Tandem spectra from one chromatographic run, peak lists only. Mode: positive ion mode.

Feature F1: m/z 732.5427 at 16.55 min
184.0260	100
185.0162	30
186.0007	11

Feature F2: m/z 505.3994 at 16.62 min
487.6846	100
283.1147	25
282.3423	22
445.3359	20
447.2711	14
482.2397	13
329.2505	12
462.1501	11
417.1706	11
259.1732	10
377.3732	10
213.1848	9
496.8165	8
488.4425	8
469.5320	7
446.1496	6
344.1026	6
463.9636	6

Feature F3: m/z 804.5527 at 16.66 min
744.4885	100
184.0157	72
745.4534	58
620.4666	16
743.5757	12
621.4769	9
619.5083	4
717.4276	4

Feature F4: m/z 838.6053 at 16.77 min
653.5977	100
753.5605	24
652.6673	15
780.6473	12
651.6359	11
697.6458	4

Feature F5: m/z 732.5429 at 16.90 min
184.0320	100
185.0091	30
186.0152	10

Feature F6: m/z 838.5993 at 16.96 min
653.5229	100
652.6085	15
651.5860	11
697.5179	6

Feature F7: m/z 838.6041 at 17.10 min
653.5177	100
652.5356	13
780.5200	10
651.6197	10
697.4757	4

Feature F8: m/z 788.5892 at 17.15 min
730.5179	100
603.5258	77
647.5098	41

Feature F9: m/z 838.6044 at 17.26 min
653.5427	100
652.6083	15
780.5234	10
651.5042	8

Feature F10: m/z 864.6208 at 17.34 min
806.6096	100
679.5829	52
779.7361	26
782.4677	12
845.3886	9
721.8438	3

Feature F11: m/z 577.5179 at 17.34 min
577.5103	100
341.2308	59
265.2101	28
237.1578	22
239.1989	14
267.2108	8
135.1501	7
503.5128	6
219.1642	5
247.1997	5
313.2720	5
321.3109	5
137.0946	5
149.0511	4
123.0735	4
151.1474	4
121.0386	3
266.3180	3

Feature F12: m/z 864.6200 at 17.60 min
679.6135	100
806.5876	73
723.5938	20
804.6387	10
779.6776	10
782.4575	5
763.5272	5
520.5443	5
846.6760	4
807.2099	4
537.6205	4
777.6263	4
528.3541	3
540.6823	3

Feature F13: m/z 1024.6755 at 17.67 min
1006.8153	100
520.5317	48
862.5897	27
844.6639	17
538.6648	7
1006.1500	6
682.8114	4
965.6321	4
904.7180	4
700.6682	3

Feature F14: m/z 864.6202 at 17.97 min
806.5352	100
679.5026	94
804.5399	20
540.6333	15
779.4760	13
805.4342	5
780.5275	4
500.2779	4
702.5200	3

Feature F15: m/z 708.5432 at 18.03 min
184.0733	100
185.0769	24
186.0776	10

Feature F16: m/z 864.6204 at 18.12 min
806.5779	100
679.6659	44
846.6059	25
522.5866	7
521.6447	5
520.6689	3

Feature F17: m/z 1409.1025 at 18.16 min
889.5796	100
706.5024	75
703.5161	74
704.5629	28
888.8363	27
705.6478	23
887.6232	20
720.5541	9
886.5571	9
717.5939	4

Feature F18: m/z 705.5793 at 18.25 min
184.0733	100
185.0769	27
186.0776	12

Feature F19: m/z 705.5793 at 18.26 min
184.0812	100
185.0954	31
687.5872	13
186.1052	12

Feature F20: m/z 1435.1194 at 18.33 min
915.5663	100
732.5471	80
703.5187	54
746.6046	8
717.6638	4

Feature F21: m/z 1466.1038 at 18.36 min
733.5684	100
732.5861	62
734.5446	49
747.5557	15
748.5563	9
746.5492	8
916.6296	6
1407.0793	5
917.6072	4

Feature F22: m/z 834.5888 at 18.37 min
184.0377	100
184.9995	28
186.0339	11
649.6272	6
747.5126	4

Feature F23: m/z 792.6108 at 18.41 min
184.0733	100
609.4855	28
146.9818	19
733.4779	14
651.5264	11
587.5015	5
770.5098	4
549.4841	4
754.5358	4
695.4739	4
623.5013	4
571.4705	4
478.3197	3

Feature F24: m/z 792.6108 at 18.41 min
734.5328	100
733.5117	29
651.5113	10
754.4963	8
609.4623	3
732.7917	3
184.0563	3

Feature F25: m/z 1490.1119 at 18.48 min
758.5101	100
732.4956	90
772.5308	14
746.5153	14
941.6487	7
1430.9879	6
915.5382	5

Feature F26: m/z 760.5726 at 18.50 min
184.0843	100
185.0735	25
186.0535	10

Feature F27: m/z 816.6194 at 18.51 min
631.5961	100
758.6251	56
675.5068	36
630.6547	21
629.6280	14
756.8698	5
757.5929	4

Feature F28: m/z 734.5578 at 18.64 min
184.0767	100
185.0656	27
186.0949	10

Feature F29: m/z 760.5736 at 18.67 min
184.0822	100
185.0698	26
186.0995	11

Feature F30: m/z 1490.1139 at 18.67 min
758.5561	100
732.5360	90
772.5579	14
746.5534	12
941.5773	6
1431.0526	5
915.5778	5

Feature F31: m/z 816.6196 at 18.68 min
631.5551	100
758.5463	67
675.4745	28
630.5955	14
629.5411	11
756.3886	4

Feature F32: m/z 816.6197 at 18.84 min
675.4832	100
758.5694	65
631.6445	28
630.5023	6
629.6228	4

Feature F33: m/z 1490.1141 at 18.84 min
758.6323	100
759.6372	97
732.6219	96
733.6085	80
772.6871	17
746.6350	16
747.6372	13
773.6570	11
1432.2080	10
942.8186	8
941.6281	5
915.6349	5
916.7311	5

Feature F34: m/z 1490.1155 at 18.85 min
758.6006	100
732.5834	92
772.5981	14
746.7074	13
941.6604	7
1431.1101	6
915.6985	5

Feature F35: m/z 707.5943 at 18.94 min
184.0733	100
185.0769	27
186.0776	10

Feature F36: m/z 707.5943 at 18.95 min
184.0510	100
185.0468	26
186.0750	10
689.5951	5

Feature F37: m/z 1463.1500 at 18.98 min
758.5878	100
941.6471	95
705.5853	56
772.5945	9

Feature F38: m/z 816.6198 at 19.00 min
758.4968	100
675.6146	44
631.5424	18
630.5773	4

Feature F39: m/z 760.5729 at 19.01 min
184.0311	100
185.0347	29
185.9984	10

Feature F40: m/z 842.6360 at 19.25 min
657.5778	100
784.5835	93
701.5591	45
783.4132	41
655.6483	22
656.5383	14
659.5458	5

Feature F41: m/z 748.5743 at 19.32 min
183.9971	100
184.9827	25
185.9831	11

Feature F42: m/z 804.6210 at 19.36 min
457.2025	100
184.0733	93
343.1946	63
475.2144	54
663.5399	19
621.4879	8
339.2831	8
321.2108	8
444.2190	7
500.2480	7
179.9802	6
572.1765	6
197.9020	6
210.2290	6
285.1238	6
95.0861	5
720.2888	5
329.8803	5

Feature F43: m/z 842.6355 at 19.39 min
701.5752	100
784.6260	54
657.5587	36
656.6796	5

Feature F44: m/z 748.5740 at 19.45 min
184.0670	100
185.0656	26
186.0513	11
624.5229	7

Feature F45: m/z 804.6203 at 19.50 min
746.5555	100
663.5256	36
761.3752	14
745.6428	8
619.5349	6
605.5898	4

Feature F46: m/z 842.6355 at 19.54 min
701.6212	100
657.6339	31
784.7347	21
783.5615	4

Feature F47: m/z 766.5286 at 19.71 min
184.0734	100
625.5187	26
341.3052	13
339.2893	8
95.0854	4
119.0855	3

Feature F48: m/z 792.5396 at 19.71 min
184.0733	100
651.5348	14
365.3053	11

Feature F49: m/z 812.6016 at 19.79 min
627.5563	100
184.0737	65
754.5998	17
185.0611	16
207.9845	16
725.5924	16
605.6260	12
812.6106	8
186.1268	6
714.5864	5

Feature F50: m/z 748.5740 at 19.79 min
184.0733	100
185.0769	24
186.0776	10

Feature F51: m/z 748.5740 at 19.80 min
184.0308	100
185.0544	29
364.2258	28
385.2645	10
186.0616	10
624.5179	6
730.5305	4

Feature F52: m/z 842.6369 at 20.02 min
657.5840	100
784.6206	63
783.6000	15
757.6448	9
701.5952	9
656.6193	6
799.6001	5
655.5654	4

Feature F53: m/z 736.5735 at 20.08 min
184.0733	100
185.0769	25
186.0776	11

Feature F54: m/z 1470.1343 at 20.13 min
735.6343	100
734.6641	60
736.6097	51
749.6149	14
750.6245	8
748.6342	8
1411.0128	7
918.6656	5
919.6676	4

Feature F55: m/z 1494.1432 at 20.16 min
760.5536	100
734.5317	92
774.5733	15
748.5553	13
1435.0391	6
943.7041	5
917.6707	5

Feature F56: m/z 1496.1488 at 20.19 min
761.6548	100
735.6345	88
734.6487	62
760.6544	60
762.6431	51
736.6146	45
775.6675	16
749.6674	14
776.7205	10
1437.1866	10
748.6875	9
774.6240	8
944.7814	7
750.6329	7
918.6949	5
1436.2234	4
919.7712	4
945.8596	4

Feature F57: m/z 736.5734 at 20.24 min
184.0733	100
185.0769	25
186.0776	10

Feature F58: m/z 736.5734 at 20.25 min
184.0298	100
185.0213	26
186.0257	11

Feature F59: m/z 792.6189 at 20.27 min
651.5035	100
734.5801	29
607.5365	16
184.0578	7
606.5688	3

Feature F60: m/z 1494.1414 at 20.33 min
760.5746	100
734.5623	89
748.5104	13
774.5887	13
1435.0481	7
943.6534	6
733.7834	6
917.7224	5
762.5828	4
945.7069	3

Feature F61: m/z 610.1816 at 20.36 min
355.0701	100
221.0845	33
285.0096	27
281.0511	20
149.0449	17
400.9848	16
299.0618	16
266.9992	12
239.0948	11
415.0366	10
418.9951	5
147.0656	5
344.9770	4
326.9659	3

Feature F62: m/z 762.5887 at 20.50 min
184.0378	100
185.0162	29
186.0166	11

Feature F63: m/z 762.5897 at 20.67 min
184.1068	100
185.1000	26
186.0912	10

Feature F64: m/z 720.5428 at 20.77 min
579.5060	100
578.5964	19
577.5692	10

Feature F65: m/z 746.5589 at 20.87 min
605.5416	100
184.0733	85
604.5371	12
185.0769	8
603.5322	7
266.2554	5
265.2508	4

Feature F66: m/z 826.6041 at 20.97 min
184.0731	100
627.5338	69
341.3045	36
185.0770	21
186.0775	8
203.1793	6

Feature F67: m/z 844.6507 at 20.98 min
786.5427	100
703.5236	41
659.5535	22
183.9596	13

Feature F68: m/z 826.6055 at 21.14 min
184.0733	100
185.0770	26
627.5359	16
341.3053	9
186.0779	9

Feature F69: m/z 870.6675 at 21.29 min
812.5413	100
729.5968	49
685.5869	29
788.5028	23
528.3184	4
827.4887	3

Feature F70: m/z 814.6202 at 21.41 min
184.0392	100
814.6183	25
185.0477	23
756.5720	6
629.6066	4
186.0667	4
771.5312	4

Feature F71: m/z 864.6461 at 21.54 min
183.9660	100
804.3862	6
679.4828	4
782.5261	4
580.2250	4
805.5187	3

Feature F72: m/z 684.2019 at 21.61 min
341.0179	100
359.0283	84
355.0701	66
221.0844	45
429.0885	33
149.0449	32
225.0429	30
285.0094	22
281.0509	18
400.9848	17
239.0948	16
299.0616	15
147.0656	9
266.9989	9
207.0325	8
223.0635	8
475.0037	7
418.9950	6

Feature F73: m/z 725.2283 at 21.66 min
681.5786	100
682.5515	43
601.5761	13
386.3333	9
583.5561	5
627.6613	5
626.5927	4
707.6919	4
412.4139	3

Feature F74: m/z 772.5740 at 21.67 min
631.5466	100
630.6606	26
184.0235	12
629.6225	9

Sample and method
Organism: Homo sapiens
Mass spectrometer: LTQ Orbitrap Velos
Sample: strain: Huh7 cell line; treatment: Zika virus infection; time: 24 h post infection; method: positive ion mode lipidomics, LC-MS/MS; material: cultured cells (lipid extract)
Project: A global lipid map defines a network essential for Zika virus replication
